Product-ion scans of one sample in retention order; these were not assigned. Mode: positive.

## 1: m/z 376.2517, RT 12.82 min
191.1396|6.9 208.1393|6.2 209.1293|28.8 210.1317|7.0 218.1259|8.7 218.1511|6.3 274.1834|7.0 275.1721|13.7 292.2005|58.2 293.1837|64.3 294.1860|7.8 302.1836|100.0 303.1897|13.4 358.2425|18.5

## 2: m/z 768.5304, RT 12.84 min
376.2598|100.0 377.2622|29.0 393.2874|65.3 393.4487|4.9 394.2826|14.4

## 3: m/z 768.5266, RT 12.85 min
376.2564|100.0 377.2590|26.8 378.2736|4.3 393.2849|86.0 394.2881|20.4 395.2794|5.3

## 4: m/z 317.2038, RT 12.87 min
67.0528|19.0 69.0693|27.3 79.0535|22.5 91.0547|33.2 95.0857|20.4 105.0684|100.0 107.0484|43.4 107.0820|16.9 109.1037|13.2 119.0867|27.6 121.0644|14.6 131.0854|16.6 145.1016|32.5 147.1178|15.5

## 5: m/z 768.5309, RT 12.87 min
376.2583|100.0 377.2635|16.4 393.2855|68.5 394.2844|17.4

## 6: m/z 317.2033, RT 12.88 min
67.0533|18.6 69.0689|26.1 77.0381|18.9 79.0538|28.9 91.0547|37.1 93.0695|30.9 95.0864|25.6 105.0692|100.0 107.0486|75.0 107.0852|24.0 109.1024|22.7 119.0832|26.4 145.1023|31.3 147.1162|23.1

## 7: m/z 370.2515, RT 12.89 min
69.0682|19.7 91.0541|18.6 95.0838|16.9 105.0696|100.0 106.0730|15.6 131.0880|25.7 145.1010|76.2 147.1191|21.7 151.0755|16.8 243.2084|23.8 271.2107|52.1 299.2026|21.6 317.2137|70.0 318.2170|17.5

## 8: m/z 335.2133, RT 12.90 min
69.0691|22.9 79.0560|13.4 91.0539|14.7 93.0706|18.1 95.0839|20.9 105.0697|100.0 107.0861|14.8 109.1006|16.1 131.0831|30.0 133.1019|14.0 135.1154|12.2 145.1007|36.1 151.0745|17.0 165.1607|12.2

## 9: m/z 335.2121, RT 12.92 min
69.0692|16.5 79.0514|13.4 91.0535|23.1 95.0858|16.9 105.0699|100.0 107.0498|18.4 107.0838|13.1 109.1086|14.3 119.0897|18.1 131.0846|32.4 145.1003|53.4 147.1183|21.1 151.0704|9.3 175.1446|10.9

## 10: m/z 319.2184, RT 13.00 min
69.0700|29.9 93.0704|26.2 95.0836|32.4 105.0699|40.6 117.0683|27.2 119.0860|32.4 131.0856|38.9 133.0999|28.7 143.0850|100.0 157.1002|30.4 159.1172|31.9 187.1499|28.6 199.1497|28.3 255.2094|43.5

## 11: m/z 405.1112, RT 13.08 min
149.0942|20.5 203.1337|26.6 296.8233|19.0 329.0926|21.7 344.0890|40.7 360.0746|19.0 361.0917|20.5 372.0809|26.2 375.0691|32.3 376.0792|35.4 390.0905|100.0 391.1112|24.0 392.1684|20.2

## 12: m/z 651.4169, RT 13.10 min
109.0998|14.5 231.1363|16.9 255.2118|23.8 269.1914|13.3 273.2190|31.0 274.2235|18.2 287.1980|68.8 297.1859|51.6 298.1958|14.7 301.2147|52.6 315.1934|100.0 316.1958|31.1 319.2293|27.3 333.2059|41.3

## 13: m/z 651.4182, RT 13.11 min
175.0736|19.5 231.1412|17.8 255.2102|26.0 269.1932|21.0 273.2218|31.6 287.1996|100.0 288.2000|21.2 297.1858|54.6 301.2185|60.4 302.2199|17.8 315.1960|78.5 316.2000|24.6 319.2289|25.7 333.2061|42.6

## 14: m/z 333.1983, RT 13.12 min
69.0688|82.8 95.0852|46.5 117.0697|100.0 129.0704|57.3 131.0857|46.9 145.1004|39.4 149.0595|51.1 159.1157|43.7 161.0580|46.9 231.1366|39.5 241.1933|45.2 287.2006|44.2 297.1849|92.8 315.1981|48.9

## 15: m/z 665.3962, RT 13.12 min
175.0768|12.4 231.1374|16.0 241.1188|12.4 241.1944|19.6 259.1348|9.3 269.1908|19.1 287.1998|100.0 288.2048|22.3 297.1853|57.4 298.1853|14.4 315.1956|98.6 316.1997|20.5 333.2065|50.0 334.2072|13.0

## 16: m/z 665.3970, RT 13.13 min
175.0742|12.9 231.1388|18.8 241.1235|9.7 241.1951|14.0 259.1348|9.2 269.1901|17.9 287.1992|92.7 288.2047|17.6 297.1841|67.7 298.1872|10.6 315.1956|100.0 316.1981|20.8 333.2057|47.7 334.2095|13.0

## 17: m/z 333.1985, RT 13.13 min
69.0691|100.0 91.0542|43.6 109.0999|44.2 117.0698|83.9 129.0703|65.9 131.0845|58.6 135.0445|42.8 145.1008|44.1 159.1158|45.4 161.0606|45.1 185.1303|53.7 241.1934|42.3 297.1854|70.1 315.1959|45.1

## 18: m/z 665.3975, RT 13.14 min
175.0750|9.5 231.1376|14.3 241.1214|8.7 241.1944|14.1 259.1333|7.6 269.1891|16.5 287.2002|86.7 288.2041|17.4 297.1846|54.8 298.1884|10.9 315.1951|100.0 316.1975|22.5 333.2059|45.5 334.2062|13.9

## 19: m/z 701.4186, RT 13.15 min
175.0753|8.2 231.1368|11.2 241.1231|9.2 241.1937|12.6 259.1332|7.1 269.1901|12.9 287.2002|77.9 288.2039|15.8 297.1840|47.4 298.1883|9.6 315.1946|100.0 316.1975|22.5 333.2058|65.9 334.2102|14.9

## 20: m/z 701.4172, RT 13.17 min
175.0743|8.6 231.1380|12.5 241.1220|8.3 241.1963|10.9 259.1315|6.3 269.1897|13.8 287.2003|72.0 288.2025|15.5 297.1842|48.3 298.1860|9.5 315.1954|100.0 316.1980|22.1 333.2056|67.0 334.2097|16.8

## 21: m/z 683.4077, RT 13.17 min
175.0759|10.2 231.1377|14.0 241.1217|8.6 241.1951|10.7 259.1316|8.5 269.1911|15.2 287.2001|81.1 288.2033|16.8 297.1838|57.5 298.1871|11.0 315.1948|100.0 316.1982|20.1 333.2056|55.8 334.2066|13.0

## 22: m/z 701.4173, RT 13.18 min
175.0744|8.9 231.1373|10.8 241.1225|7.0 241.1950|10.5 259.1327|7.2 269.1891|16.2 287.2002|82.9 288.2041|15.3 297.1848|47.1 298.1893|10.2 315.1956|100.0 316.1981|19.8 333.2061|65.2 334.2084|15.8

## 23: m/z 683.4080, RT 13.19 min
175.0748|9.1 231.1363|14.7 241.1230|9.8 241.1938|14.6 259.1362|7.7 269.1900|16.7 287.2006|80.5 288.2054|17.3 297.1837|57.8 298.1883|14.8 315.1945|100.0 316.1994|21.8 333.2063|52.7 334.2097|13.3

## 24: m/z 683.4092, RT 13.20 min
175.0755|10.8 231.1383|14.8 241.1230|9.5 241.1969|12.2 259.1305|9.1 269.1895|16.4 287.2001|88.6 288.2037|17.1 297.1845|62.2 298.1864|9.7 315.1952|100.0 316.1985|23.0 333.2070|55.2 334.2101|12.6

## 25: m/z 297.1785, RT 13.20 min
81.0703|42.5 91.0518|52.7 117.0702|35.8 129.0695|39.8 131.0894|42.9 141.0712|44.9 149.0595|34.2 155.0820|46.5 157.0644|45.7 169.0999|54.0 183.1176|100.0 194.1142|33.5 226.1401|63.0 241.1222|64.9

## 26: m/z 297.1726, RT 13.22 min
109.1004|32.5 121.0964|27.9 129.0695|26.6 135.0403|31.5 141.0678|38.3 143.0783|45.1 155.0857|27.0 169.1015|28.6 181.0984|35.1 201.0861|28.2 209.1287|32.1 219.1403|49.7 226.1296|35.7 241.1221|100.0

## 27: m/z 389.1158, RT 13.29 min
328.0933|71.9 329.0982|13.7 343.0803|22.3 344.0847|8.6 345.0953|6.7 355.0808|4.3 356.0882|100.0 357.0910|19.6 359.0746|28.5 360.0767|5.9 373.0901|21.0 374.0985|91.8 375.1022|14.9

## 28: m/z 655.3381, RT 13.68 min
99.0838|6.9 289.1448|17.3 289.2080|6.0 313.1801|18.2 314.1808|12.5 315.1953|5.1 331.1886|100.0 331.3005|6.4 332.1927|20.7 336.1685|5.9 349.1930|8.5 350.2117|10.6

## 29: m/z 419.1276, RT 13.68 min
244.1369|5.7 289.2079|5.6 339.0982|6.3 371.2961|6.0 373.0985|8.8 375.0927|6.6 386.1001|16.1 387.1118|8.1 389.0905|19.3 390.0777|8.9 403.0903|5.4 404.1068|17.3 419.1316|100.0

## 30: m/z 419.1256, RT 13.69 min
114.8520|14.1 343.1739|15.7 355.0906|24.9 358.1042|27.5 361.0891|37.8 371.0758|24.7 373.0721|26.5 386.1000|62.5 387.0924|17.2 389.0850|100.0 403.0942|24.7 404.1101|68.4 404.2021|16.2 405.1235|27.5

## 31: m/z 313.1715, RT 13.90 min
119.0860|20.4 142.0765|36.7 155.0504|50.0 157.1062|30.1 169.0658|27.3 169.1190|21.7 171.0810|21.7 183.1142|53.6 211.1118|20.4 226.1447|34.2 243.1283|21.2 257.1157|100.0 258.1338|29.3 269.1799|21.2

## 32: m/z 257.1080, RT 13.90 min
91.0513|9.6 128.0624|11.6 129.0703|20.4 135.0495|14.1 141.0711|21.9 142.0758|48.3 143.0865|21.0 145.0615|9.6 147.0772|12.2 155.0484|100.0 156.0518|22.0 168.0960|19.4 169.1056|14.1 170.0746|11.3

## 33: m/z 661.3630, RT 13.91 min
257.1166|49.3 258.1144|9.7 313.1776|100.0 314.1799|25.7 315.1934|6.7 589.3438|4.2

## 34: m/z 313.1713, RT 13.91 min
109.0974|14.2 129.0697|13.3 143.0853|22.9 145.0962|16.6 155.0477|43.5 155.0860|22.9 169.0761|17.9 169.1017|17.1 170.0745|13.7 171.0774|22.2 183.1206|32.3 211.1058|17.3 243.1347|16.5 257.1157|100.0

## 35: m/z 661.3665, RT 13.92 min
257.1164|46.8 258.1181|20.8 299.1466|4.1 313.1781|100.0 314.1820|29.4 315.1925|8.6 331.1883|5.7 333.1946|4.7

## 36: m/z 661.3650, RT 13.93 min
251.1788|4.2 257.1176|40.8 258.1200|10.0 269.1177|5.5 313.1808|100.0 314.1822|19.1 315.1919|8.8 333.2373|4.2 625.3489|5.1

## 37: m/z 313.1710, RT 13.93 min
81.0663|8.1 119.0822|11.0 142.0755|12.1 155.0494|17.2 155.0826|9.3 170.0701|12.3 181.1279|8.7 183.1172|16.4 213.1217|7.7 226.1472|10.5 243.1379|16.2 257.1176|69.0 258.1205|14.5 313.1751|100.0

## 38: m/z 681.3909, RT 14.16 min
175.0745|22.0 239.1797|33.4 285.1804|43.6 286.1873|20.9 287.2019|49.4 297.1872|45.4 313.1776|89.7 314.2082|20.6 315.1951|100.0 331.1885|78.4 333.2122|43.2 645.3752|22.5 663.3867|96.7 664.3875|60.3

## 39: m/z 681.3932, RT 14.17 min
239.1818|31.7 257.1128|22.1 285.1832|51.2 287.2010|59.6 297.1858|58.1 313.1784|75.1 315.1944|96.5 316.1990|29.4 331.1891|100.0 332.2095|21.8 333.2050|68.0 645.3723|26.0 663.3880|74.9 664.3925|56.9

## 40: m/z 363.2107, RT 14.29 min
69.0716|13.3 117.0693|17.7 143.0845|17.3 155.0535|12.1 161.0589|26.7 187.0720|27.2 189.0921|24.8 201.0881|29.3 215.0956|20.0 253.1559|15.5 261.1838|15.6 327.1969|100.0 328.1987|25.7 345.2099|13.6

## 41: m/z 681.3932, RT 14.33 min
239.1822|20.2 285.1827|40.1 287.1988|41.8 297.1813|37.9 313.1790|63.6 315.1954|83.9 316.1974|24.4 331.1909|83.3 332.1989|21.3 333.2092|30.8 645.3792|33.9 663.3920|100.0 664.3895|55.1 665.3961|18.3

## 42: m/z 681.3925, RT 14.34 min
285.1865|35.8 287.2000|33.1 297.1853|29.4 303.1963|15.8 313.1830|52.7 314.1877|15.9 315.1927|100.0 316.1950|19.4 331.1898|85.7 332.1917|23.0 333.2029|23.2 645.3660|22.2 663.3849|80.9 664.3859|40.7

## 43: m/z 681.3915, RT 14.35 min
239.1794|22.0 285.1842|42.0 287.2003|22.1 297.1848|34.7 313.1788|62.8 315.1959|81.6 316.2048|14.4 331.1875|95.5 332.1924|13.6 333.2081|34.5 618.3771|13.2 645.3757|26.0 663.3889|100.0 664.3881|35.4

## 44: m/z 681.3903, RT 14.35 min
239.1789|21.0 285.1839|42.6 287.1992|37.3 297.1837|55.5 313.1794|58.5 314.1813|23.8 315.1968|98.9 316.1970|24.0 331.1898|100.0 332.1980|24.2 333.2082|30.6 349.2013|20.6 663.3859|84.4 664.3831|42.5

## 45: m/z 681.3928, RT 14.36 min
285.1830|31.6 287.1992|41.9 297.1839|30.8 313.1777|63.6 315.1967|83.2 331.1894|100.0 332.1946|16.6 333.2070|31.0 349.2002|14.2 617.3797|20.5 645.3790|20.4 646.3801|13.9 663.3882|92.4 664.3885|49.2

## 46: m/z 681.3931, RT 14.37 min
239.1786|19.7 285.1862|40.1 286.1883|17.7 287.1992|38.2 297.1838|32.1 313.1783|53.6 315.1939|96.2 316.1979|15.5 331.1908|100.0 332.1909|24.2 333.2063|26.7 645.3819|19.7 663.3879|80.9 664.3871|49.2

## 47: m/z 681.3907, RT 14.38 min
239.1775|17.3 285.1884|33.3 286.1895|15.6 287.1985|37.8 297.1833|37.2 313.1797|50.6 315.1932|86.9 316.1981|16.3 331.1901|100.0 332.1931|18.5 333.2055|32.0 645.3701|15.7 663.3896|84.8 664.3928|32.6

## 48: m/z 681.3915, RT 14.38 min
239.1818|17.6 285.1856|31.1 287.1997|31.7 297.1870|40.2 303.1960|13.5 313.1788|43.7 315.1934|81.2 316.2073|12.9 331.1887|79.4 332.1948|18.7 333.2034|33.5 645.3820|23.3 663.3856|100.0 664.3918|38.8

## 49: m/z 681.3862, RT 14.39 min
239.1754|25.7 285.1877|44.0 287.2010|36.0 297.1843|26.9 313.1787|70.5 315.1951|83.3 316.1925|34.5 331.1920|100.0 332.1933|31.2 333.1991|26.8 349.2074|25.6 645.3812|25.0 663.3839|97.6 664.3904|49.6

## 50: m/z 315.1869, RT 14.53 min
69.0692|100.0 105.0698|48.2 107.0485|29.6 117.0695|59.4 129.0706|32.6 131.0490|48.6 131.0879|28.2 143.0865|69.1 144.0888|28.7 149.0614|60.3 157.1000|31.2 171.0774|31.7 205.0868|40.1 231.1005|54.4

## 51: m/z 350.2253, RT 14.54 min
69.0674|4.6 105.0684|4.8 135.0430|5.7 149.0617|5.0 161.0569|6.2 187.0694|6.9 203.0724|28.1 241.1266|4.9 297.1870|9.4 299.2014|7.1 315.1949|100.0 315.2898|4.7 316.1991|25.0 333.2044|8.4

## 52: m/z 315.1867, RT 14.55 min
69.0702|100.0 91.0537|24.3 105.0690|30.0 117.0715|42.5 129.0706|24.1 131.0485|59.3 131.0828|32.7 142.0755|20.9 143.0845|45.9 149.0586|42.5 171.0798|30.6 185.0964|24.5 205.0846|61.5 231.0998|30.3

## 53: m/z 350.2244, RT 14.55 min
117.0700|7.7 149.0575|5.9 203.0709|12.8 297.1868|7.8 315.1946|100.0 316.1961|25.0 333.2016|6.2

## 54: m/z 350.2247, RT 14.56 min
117.0687|7.6 135.0441|5.7 203.0707|19.2 298.1827|4.1 315.1944|100.0 316.1963|27.8 333.2042|4.3

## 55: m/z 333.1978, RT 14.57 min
69.0687|12.2 97.0632|4.5 105.0711|4.6 117.0719|12.6 135.0434|5.5 149.0584|18.9 189.0549|5.8 241.1271|4.9 297.1935|8.8 315.1953|100.0 316.1944|29.0

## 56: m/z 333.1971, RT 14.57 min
91.0548|4.6 105.0696|4.2 117.0696|6.6 135.0444|6.9 149.0594|22.3 161.0611|5.5 175.0770|4.8 189.0512|4.6 203.0724|10.5 297.1856|8.4 315.1934|100.0 316.1989|21.3 317.1944|4.8

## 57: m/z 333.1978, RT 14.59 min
69.0714|6.5 105.0678|8.2 117.0690|14.3 131.0837|5.4 135.0445|11.3 145.0626|4.5 149.0621|17.3 161.0589|6.8 189.0529|6.6 201.1262|4.7 203.0664|8.8 297.1777|10.4 315.1955|100.0 316.1985|21.0

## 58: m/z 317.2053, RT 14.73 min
69.0678|41.6 91.0538|23.4 105.0702|43.6 117.0693|20.5 131.0479|25.4 131.0850|22.9 135.0410|13.9 143.0814|16.1 145.1019|23.4 147.1185|15.7 149.0567|15.5 157.0641|17.5 205.0824|15.1 315.1964|100.0

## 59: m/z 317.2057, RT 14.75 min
69.0702|42.0 79.0541|15.1 81.0729|12.8 91.0524|18.1 93.0694|13.0 105.0693|22.7 109.1004|13.5 131.0518|17.3 131.0836|27.6 135.0457|12.7 143.0841|30.2 147.1166|24.1 157.0983|14.0 315.1955|100.0

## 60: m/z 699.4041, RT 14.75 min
239.1769|48.7 257.1893|37.3 285.1853|50.3 287.1980|22.7 297.1808|22.9 303.1953|47.1 304.1964|26.4 313.1862|37.0 315.1985|33.0 316.2011|14.7 331.1880|100.0 332.1942|15.2 333.2047|40.7 349.2042|33.1

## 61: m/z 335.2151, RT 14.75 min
69.0693|17.3 91.0547|16.9 105.0699|100.0 109.0982|17.6 117.0709|16.9 119.0823|14.9 123.1174|18.4 131.0849|30.5 135.0449|15.7 145.1004|44.6 147.1167|25.2 151.0737|22.8 315.1973|37.9 316.1964|24.2

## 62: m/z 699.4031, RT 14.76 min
239.1782|49.2 240.1780|14.0 257.1884|28.7 285.1857|52.4 286.1873|14.3 287.1978|27.4 297.1868|22.3 303.1938|50.7 313.1816|36.2 315.1927|34.9 331.1889|100.0 332.1913|31.1 333.2077|30.2 349.2037|23.4

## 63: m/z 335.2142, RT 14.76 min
69.0707|23.1 81.0725|16.9 91.0539|20.2 105.0707|100.0 109.1014|17.3 119.0859|14.9 131.0848|26.8 145.1017|51.5 147.1166|36.2 151.0747|21.8 193.1533|14.8 271.2094|18.8 315.1935|49.9 316.1963|15.2

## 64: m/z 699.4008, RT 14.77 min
175.0748|10.3 239.1780|48.3 257.1924|18.2 285.1889|51.6 287.1963|26.1 297.1873|22.5 303.1951|52.1 304.1985|10.9 313.1802|30.2 315.1921|37.2 331.1909|100.0 332.1946|22.1 333.2077|27.5 349.1973|25.2

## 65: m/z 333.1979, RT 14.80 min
69.0687|46.6 83.0845|65.2 91.0551|50.7 105.0687|53.8 109.0998|35.6 117.0691|100.0 131.0849|70.5 145.1007|51.6 149.0602|61.5 161.0610|64.0 175.0795|34.7 241.1954|34.3 287.2004|34.3 315.1963|76.6

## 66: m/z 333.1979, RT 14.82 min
69.0684|55.9 83.0848|68.7 105.0692|47.9 117.0711|97.0 131.0848|55.2 135.0425|58.8 145.1001|57.7 149.0585|57.0 161.0591|100.0 175.0728|69.4 231.1439|28.7 241.1958|29.4 287.2033|39.7 315.1957|52.5

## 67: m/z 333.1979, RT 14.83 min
69.0706|45.0 83.0850|47.6 91.0539|38.1 117.0695|100.0 131.0846|80.8 135.0423|55.3 145.1014|46.9 149.0581|50.1 161.0600|59.6 175.0764|46.5 189.0910|29.2 241.1960|28.3 287.1972|31.3 315.1953|41.5

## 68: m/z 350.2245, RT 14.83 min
69.0699|43.4 95.0859|36.8 109.1007|30.7 117.0700|52.9 131.0833|37.8 159.1161|41.5 203.0727|30.7 213.1312|31.4 231.1340|34.8 241.1198|29.6 241.1948|36.1 287.2021|42.9 297.1821|100.0 315.1938|66.7

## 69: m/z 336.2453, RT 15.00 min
69.0691|31.3 81.0680|17.0 95.0868|20.4 105.0684|29.6 109.1008|36.6 131.0865|29.8 143.0848|100.0 144.0881|18.5 147.0829|23.0 157.0998|31.8 173.1319|41.5 175.0777|17.0 199.1494|21.5 301.2140|19.5

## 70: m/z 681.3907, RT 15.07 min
257.1157|25.2 269.1967|17.8 287.1989|36.5 297.1836|35.3 313.1821|56.1 314.1796|21.4 315.1942|81.2 331.1889|100.0 332.1913|19.6 333.2021|53.4 645.3693|37.2 646.3721|20.3 663.3846|57.3 664.3877|22.5

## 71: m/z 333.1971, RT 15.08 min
69.0697|94.0 91.0545|47.6 105.0681|35.4 117.0700|100.0 129.0690|41.2 131.0856|39.6 145.1034|52.5 149.0635|37.6 159.1178|35.6 161.0594|44.3 185.1311|36.8 231.1406|35.6 297.1805|80.8 315.1964|48.8

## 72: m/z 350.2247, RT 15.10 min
69.0705|43.4 95.0859|27.3 109.1007|31.6 117.0695|37.3 129.0694|36.4 159.1166|26.1 161.0582|28.9 175.0748|29.8 185.1372|33.2 231.1408|29.1 241.1943|41.1 287.1992|35.9 297.1852|100.0 315.1971|87.4

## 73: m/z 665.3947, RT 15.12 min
175.0790|11.9 209.0717|12.0 231.1326|24.5 241.1981|13.8 269.1891|17.2 287.1978|97.3 288.1981|12.8 297.1834|68.1 298.1924|13.2 315.1945|100.0 316.1923|27.9 331.1924|14.1 333.2051|56.5 334.2056|14.3

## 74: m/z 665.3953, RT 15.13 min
109.1010|10.1 175.0864|11.9 205.1208|11.2 231.1354|11.5 241.1147|12.0 241.1947|25.8 287.2008|82.9 297.1825|51.8 313.1786|10.2 315.1961|100.0 316.2005|20.4 331.1870|11.9 333.2054|45.4 334.2212|10.6

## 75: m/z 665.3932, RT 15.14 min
175.0746|10.8 231.1383|12.6 241.1258|11.8 241.1961|13.5 269.1857|20.6 287.1989|86.0 288.2039|10.2 297.1888|43.8 298.1799|12.0 301.2134|10.9 315.1949|100.0 316.1947|18.9 331.1955|15.1 333.2034|59.2

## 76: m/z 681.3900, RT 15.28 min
287.1990|34.9 297.1831|29.2 313.1785|47.2 314.1807|15.4 315.1945|77.1 316.1983|22.5 331.1877|100.0 332.1938|22.3 333.2081|23.7 349.2030|19.7 645.3645|21.6 663.3822|60.2 664.3890|29.6 664.4713|17.1

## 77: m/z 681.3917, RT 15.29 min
257.1168|16.0 287.2016|28.1 297.1833|34.0 313.1787|67.0 314.1824|16.2 315.1937|100.0 316.2017|22.5 331.1863|94.8 332.1890|24.3 333.2011|30.0 349.1967|20.2 645.3752|28.9 663.3862|73.0 664.3948|40.0

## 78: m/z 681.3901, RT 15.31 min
257.1178|18.2 287.2001|27.4 297.1859|21.7 313.1780|58.1 315.1955|74.3 316.1956|16.7 331.1894|100.0 332.1955|22.3 333.2032|15.8 349.1991|14.2 645.3791|23.3 646.3740|14.8 663.3835|55.1 664.3882|32.8

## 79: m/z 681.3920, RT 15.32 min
257.1170|20.4 287.2014|17.8 297.1864|24.3 313.1778|58.6 314.1842|18.5 315.1970|77.9 316.1988|17.8 331.1902|100.0 332.1947|22.9 333.2084|15.7 349.2029|15.6 645.3743|29.8 663.3850|63.9 664.3844|31.7

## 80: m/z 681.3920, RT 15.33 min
257.1183|20.5 287.2002|21.4 297.1856|23.1 313.1774|54.7 315.1943|98.4 316.1948|19.9 331.1889|100.0 332.1930|23.8 333.2029|24.5 349.2017|17.6 645.3694|37.9 646.3807|16.8 663.3861|75.0 664.3931|33.2

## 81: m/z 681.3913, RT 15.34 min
287.2024|22.5 297.1827|37.5 313.1791|62.3 315.1938|81.6 316.2000|17.3 331.1914|100.0 332.1931|16.5 333.2064|21.3 349.1972|15.8 645.3731|31.1 646.3745|16.3 663.3884|80.2 664.3895|42.5 665.3914|13.9

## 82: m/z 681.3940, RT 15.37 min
257.1132|15.0 285.1821|14.7 287.2017|24.6 297.1850|33.9 313.1805|57.5 315.1930|100.0 316.1979|23.8 331.1903|99.2 332.1917|19.0 333.2046|15.4 645.3759|35.4 646.3785|25.9 663.3849|77.7 664.3868|31.4

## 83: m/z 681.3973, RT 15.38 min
285.1811|19.3 287.1954|20.7 297.1840|33.4 313.1779|57.1 314.1806|17.6 315.1942|100.0 331.1900|86.5 332.1953|18.8 333.2078|17.1 349.2044|16.7 645.3698|40.6 646.3831|19.0 663.3897|68.3 664.3872|38.8

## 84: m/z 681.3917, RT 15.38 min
257.1172|17.6 285.1859|25.9 287.2020|27.7 297.1844|30.5 313.1783|66.7 315.1937|100.0 316.1989|26.4 331.1895|90.8 332.1945|16.7 333.2061|21.6 645.3727|45.6 646.3882|18.9 663.3868|65.6 664.3892|27.0

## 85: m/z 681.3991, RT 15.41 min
285.1847|26.3 287.1978|29.7 297.1831|34.2 303.1967|11.9 313.1793|48.8 315.1945|100.0 316.1978|23.7 331.1893|58.6 332.1905|13.1 333.2038|20.0 645.3842|35.4 646.3824|16.6 663.3911|37.5 664.3929|20.6

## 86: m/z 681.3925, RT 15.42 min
285.1842|22.8 287.2009|36.9 297.1821|46.6 303.1935|15.3 313.1775|68.2 314.1860|14.0 315.1939|100.0 316.1980|24.0 331.1906|90.8 333.2012|27.6 645.3740|35.7 646.3659|15.8 663.3943|43.9 664.3892|32.8

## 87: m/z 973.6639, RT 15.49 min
193.1616|5.9 425.3324|10.7 433.3527|5.9 441.3468|4.9 451.3178|7.1 469.3334|25.5 470.3285|14.3 487.3371|100.0 488.3523|31.3 489.3593|6.8 698.1870|4.7 955.6712|5.5

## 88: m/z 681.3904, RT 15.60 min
239.1783|27.8 285.1869|34.9 313.1789|90.5 314.1867|19.6 315.1925|95.6 316.1940|28.3 331.1898|97.7 349.2029|22.3 609.3624|22.5 627.3660|40.1 645.3763|100.0 646.3727|47.1 663.3849|78.0 664.3939|48.2

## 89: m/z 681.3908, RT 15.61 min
239.1812|19.3 285.1870|29.2 297.1845|23.2 303.1961|19.8 313.1781|93.2 315.1930|84.3 316.1949|15.7 331.1879|78.3 627.3685|27.7 645.3780|100.0 646.3780|42.2 647.3817|16.6 663.3849|65.9 664.3881|17.5

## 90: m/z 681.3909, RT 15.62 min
239.1823|17.8 285.1833|39.3 297.1862|17.9 313.1782|88.8 315.1965|100.0 316.1934|28.8 331.1886|95.2 609.3492|21.6 627.3625|33.0 628.3741|23.5 645.3802|93.8 646.3811|45.8 663.3877|58.3 664.3907|43.9

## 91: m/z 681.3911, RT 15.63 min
239.1802|19.1 257.1907|15.5 285.1806|28.4 297.1890|17.0 313.1815|43.4 314.1812|15.7 315.1941|100.0 331.1892|75.9 609.3525|16.2 627.3664|28.8 645.3778|88.6 646.3785|36.7 663.3882|55.0 664.3940|35.0

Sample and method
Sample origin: Eremophila tietkensii
Mass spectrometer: micrOTOF-Q II
Study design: Leaf extracts of 291 species and subspecies of the plant tribe Myoporeae, mainly Eremophila, were profiled by untargeted LC-MS/MS to build a molecular network of chemical diversity. Samples are grouped by phylogenetic clade, leaf traits, pollination, distribution and traditional use. Pooled QC samples are included.
Setting: eremean
Material: leaf extract
Phylogenetic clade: h11
Title: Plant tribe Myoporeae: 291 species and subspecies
